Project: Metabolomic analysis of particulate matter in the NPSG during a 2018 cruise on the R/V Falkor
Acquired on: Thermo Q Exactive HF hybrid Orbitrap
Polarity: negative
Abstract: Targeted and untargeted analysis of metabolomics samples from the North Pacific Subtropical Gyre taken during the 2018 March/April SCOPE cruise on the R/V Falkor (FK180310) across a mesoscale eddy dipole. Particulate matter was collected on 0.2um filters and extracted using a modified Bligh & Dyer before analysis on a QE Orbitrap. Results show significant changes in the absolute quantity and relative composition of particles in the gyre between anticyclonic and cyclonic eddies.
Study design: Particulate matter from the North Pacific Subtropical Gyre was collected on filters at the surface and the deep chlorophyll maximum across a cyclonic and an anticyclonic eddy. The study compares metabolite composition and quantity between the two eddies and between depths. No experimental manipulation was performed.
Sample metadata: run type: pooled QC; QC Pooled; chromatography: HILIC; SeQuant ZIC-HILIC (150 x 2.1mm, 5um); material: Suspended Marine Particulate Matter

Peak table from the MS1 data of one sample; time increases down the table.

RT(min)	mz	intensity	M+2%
5.63	259.155	6.1e4	-
5.64	305.124	2.0e5	-
5.64	134.981	7.7e4	-
5.64	562.874	7.6e4	-
5.64	105.935	6.8e4	-
5.66	317.161	4.0e5	-
5.66	333.156	3.9e5	-
5.66	61.010	1.5e5	-
5.66	299.114	1.0e5	-
5.66	274.138	8.8e4	-
5.66	216.095	7.8e4	-
5.66	359.172	7.7e4	-
5.67	116.071	4.2e5	-
5.67	229.108	2.1e5	-
5.67	227.092	1.4e5	-
5.69	123.044	1.1e5	-
5.70	61.017	4.6e5	-
5.70	131.083	2.0e5	-
5.70	278.133	1.7e5	-
5.70	245.139	1.7e5	-
5.70	247.119	1.7e5	-
5.70	220.179	7.3e4	-
5.72	347.171	2.9e5	-
5.72	271.119	2.6e5	-
5.72	329.161	1.5e5	-
5.72	204.088	7.1e4	-
5.73	60.974	1.6e5	-
5.73	403.198	1.1e5	-
5.75	219.087	5.0e5	-
5.75	178.071	3.5e5	-
5.75	162.041	1.9e5	-
5.75	235.082	1.7e5	-
5.75	157.086	1.4e5	-
5.75	449.240	1.1e5	-
5.75	225.113	9.2e4	-
5.75	387.203	7.8e4	-
5.75	211.097	6.9e4	-
5.77	61.009	1.2e5	-
5.78	335.172	3.1e5	-
5.78	149.046	1.3e5	-
5.78	183.066	8.1e4	-
5.80	319.140	1.3e5	-
5.80	213.073	1.1e5	-
5.80	84.008	1.1e5	-
5.80	287.150	1.0e5	-
5.80	167.071	7.9e4	-
5.81	96.984	7.0e4	-
5.82	60.870	4.7e5	-
5.82	293.124	1.4e5	-
5.82	239.140	1.2e5	-
5.84	130.040	4.4e5	-
5.84	267.074	2.6e5	-
5.84	61.009	1.9e5	-
5.84	285.135	1.3e5	-
5.84	169.086	1.1e5	-
5.84	231.124	1.0e5	-
5.86	325.185	1.1e5	-
5.86	199.061	8.5e4	-
5.86	213.113	8.4e4	-
5.87	136.051	5.6e5	-
5.87	105.045	5.6e5	-
5.87	120.056	5.6e5	-
5.87	148.051	5.5e5	-
5.87	134.035	5.3e5	-
5.87	159.066	5.0e5	-
5.87	118.040	5.0e5	-
5.87	81.045	4.8e5	-
5.87	171.067	4.6e5	-
5.87	157.051	4.6e5	-
5.87	150.066	4.5e5	-
5.87	133.051	4.3e5	-
5.87	186.078	4.1e5	-
5.87	138.066	3.9e5	-
5.87	124.051	3.8e5	-
5.87	173.082	3.6e5	-
5.87	111.055	3.6e5	-
5.87	163.062	3.4e5	-
5.87	99.019	3.1e5	-
5.87	147.066	2.9e5	-
5.87	60.957	2.7e5	-
5.87	93.008	2.6e5	-
5.87	162.066	2.5e5	-
5.87	98.024	2.4e5	-
5.87	198.078	2.3e5	-
5.87	144.056	2.2e5	-
5.87	191.092	2.0e5	-
5.87	243.087	1.8e5	-
5.87	115.039	1.8e5	-
5.87	202.073	1.7e5	-
5.87	172.062	1.7e5	-
5.87	161.045	1.6e5	-
5.87	146.035	1.3e5	-
5.87	135.030	1.3e5	-
5.87	133.040	1.1e5	-
5.87	169.050	1.1e5	-
5.90	336.328	1.3e5	-
5.90	85.998	7.3e4	-
5.92	227.318	1.6e5	-
5.92	199.134	7.9e4	-
5.93	60.869	4.4e5	-
5.93	151.062	1.8e5	-
5.93	60.016	1.0e5	-
5.95	139.016	2.1e5	-
5.98	80.011	1.4e5	-
5.98	283.119	8.9e4	-
6.01	260.122	1.0e5	-
6.02	122.035	2.9e5	-
6.02	162.066	2.2e5	-
6.02	126.986	1.1e5	-
6.02	183.066	8.4e4	-
6.02	146.024	7.3e4	-
6.04	60.979	1.5e5	-
6.04	150.055	9.3e4	-
6.05	227.201	1.2e5	-
6.05	199.061	1.2e5	-
6.05	239.092	7.9e4	-
6.07	60.870	5.0e5	-
6.07	190.974	1.3e5	-
6.07	319.140	1.2e5	-
6.07	85.998	1.0e5	-
6.07	172.976	1.0e5	-
6.07	139.075	8.9e4	-
6.08	247.082	1.4e5	-
6.08	180.957	1.4e5	-
6.08	103.039	1.2e5	-
6.08	79.956	1.0e5	-
6.08	157.015	9.7e4	-
6.10	82.040	6.1e5	-
6.10	105.045	5.3e5	-
6.10	82.029	5.3e5	-
6.10	92.024	5.3e5	-
6.10	68.013	5.1e5	-
6.10	65.013	5.1e5	-
6.10	120.056	4.5e5	-
6.10	171.067	3.7e5	-
6.10	131.035	3.4e5	-
6.10	118.040	3.1e5	-
6.10	107.043	3.1e5	-
6.10	110.035	2.5e5	-
6.10	138.066	2.0e5	-
6.10	99.019	1.7e5	-
6.10	108.056	1.7e5	-
6.10	93.008	1.6e5	-
6.10	194.905	1.5e5	-
6.10	111.019	1.5e5	-
6.10	121.040	1.4e5	-
6.10	84.008	1.1e5	-
6.10	96.056	9.8e4	-
6.10	145.086	7.0e4	-
6.12	135.970	4.4e5	-
6.12	61.036	2.5e5	-
6.12	60.975	1.4e5	-
6.12	245.139	1.2e5	-
6.12	125.899	8.9e4	-
6.13	136.051	3.7e5	-
6.13	111.055	3.3e5	-
6.13	66.009	2.9e5	-
6.13	108.019	1.7e5	-
6.13	144.056	1.5e5	-
6.13	149.046	1.5e5	-
6.13	97.040	1.5e5	-
6.15	105.935	1.1e5	-
6.15	200.173	9.3e4	-
6.15	127.075	7.7e4	-
6.15	162.084	6.8e4	-
6.16	275.150	1.8e5	-
6.16	363.166	1.3e5	-
6.16	198.078	1.3e5	-
6.16	100.039	1.3e5	-
6.16	215.165	1.1e5	-
6.16	203.082	9.6e4	-
6.16	161.045	9.4e4	-
6.18	203.056	1.0e5	-
6.19	61.017	5.2e5	-
6.19	130.040	4.1e5	-
6.19	133.051	2.8e5	-
6.19	146.071	1.9e5	-
6.19	290.133	9.6e4	-
6.21	403.198	1.0e5	-
6.21	205.159	9.1e4	-
6.22	136.039	1.5e5	-
6.22	260.122	1.0e5	-
6.22	166.050	9.7e4	-
6.22	311.169	9.4e4	-
6.24	60.974	1.8e5	-
6.24	257.140	1.5e5	-
6.24	301.130	1.0e5	-
6.24	243.160	9.5e4	-
6.25	129.055	4.7e5	-
6.25	201.077	3.2e5	-
6.25	61.010	1.6e5	-
6.25	154.086	8.2e4	-
6.27	61.009	1.5e5	-
6.30	194.905	1.6e5	-
6.30	124.998	9.3e4	-
6.31	60.967	5.8e5	-
6.31	84.008	1.7e5	-
6.31	198.078	9.6e4	-
6.33	168.004	1.9e5	-
6.33	153.091	8.4e4	-
